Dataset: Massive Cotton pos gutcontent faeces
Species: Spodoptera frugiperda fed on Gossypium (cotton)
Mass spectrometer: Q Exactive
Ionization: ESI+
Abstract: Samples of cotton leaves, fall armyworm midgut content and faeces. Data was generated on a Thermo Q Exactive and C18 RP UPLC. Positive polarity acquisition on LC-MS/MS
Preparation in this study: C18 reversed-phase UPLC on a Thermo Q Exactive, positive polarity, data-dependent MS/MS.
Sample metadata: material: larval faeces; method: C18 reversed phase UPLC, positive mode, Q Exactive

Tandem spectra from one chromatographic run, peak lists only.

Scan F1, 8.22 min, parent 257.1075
164.9664 : 4, 172.0913 : 6, 174.9510 : 4, 190.1019 : 100, 192.9614 : 42, 210.9716 : 8,
213.1175 : 4, 215.9775 : 30, 233.9001 : 5, 234.0916 : 32, 257.1076 : 8

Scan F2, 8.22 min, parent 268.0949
71.0862 : 5, 128.9957 : 5, 140.0002 : 5, 142.0161 : 100, 154.0161 : 28, 156.0317 : 5,
160.0268 : 17, 203.8951 : 6, 204.0908 : 10, 208.9428 : 5, 221.9050 : 6, 226.9543 : 20,
227.0689 : 62, 244.9650 : 18, 245.0788 : 12, 245.1345 : 17

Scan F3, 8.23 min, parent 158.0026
78.9976 : 10, 97.0080 : 20, 106.9923 : 77, 115.9644 : 6, 116.9675 : 5, 117.0911 : 7,
125.0027 : 100, 130.0081 : 4

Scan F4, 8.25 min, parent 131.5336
73.0472 : 5, 78.9996 : 14, 79.0185 : 8, 88.0048 : 100, 91.0579 : 6, 97.0101 : 13,
99.0037 : 5, 115.9642 : 13, 122.0193 : 18

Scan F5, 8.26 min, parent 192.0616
82.0143 : 5, 86.9932 : 4, 92.0170 : 5, 100.0248 : 8, 110.0090 : 28, 123.9644 : 8,
128.0194 : 100, 142.0463 : 6, 143.0190 : 5, 146.0300 : 11, 151.0353 : 10, 151.0515 : 12,
160.0570 : 14, 168.9400 : 5, 169.0345 : 6

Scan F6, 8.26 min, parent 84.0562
56.0502 : 32, 84.0562 : 100

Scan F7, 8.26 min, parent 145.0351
104.0088 : 5, 121.9663 : 34, 122.0194 : 100, 145.0352 : 4

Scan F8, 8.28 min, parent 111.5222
78.9995 : 19, 79.0184 : 5, 79.9974 : 13, 88.0048 : 100, 89.0025 : 73, 97.0099 : 12,
98.0077 : 11

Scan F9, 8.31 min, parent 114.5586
62.0244 : 10, 69.0705 : 6, 71.0298 : 27, 73.0474 : 81, 74.0470 : 10, 74.0507 : 5,
91.0013 : 5, 91.0579 : 100, 92.0575 : 14, 92.0613 : 8

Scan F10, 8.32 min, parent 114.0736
62.0244 : 4, 71.0298 : 7, 72.9377 : 4, 73.0474 : 100, 91.0011 : 6, 91.0579 : 90,
114.0737 : 7

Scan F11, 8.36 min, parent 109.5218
77.9994 : 82, 86.0068 : 4, 87.0046 : 100

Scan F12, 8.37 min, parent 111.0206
56.9655 : 4, 78.9995 : 21, 79.0184 : 6, 88.0048 : 100, 97.0100 : 12
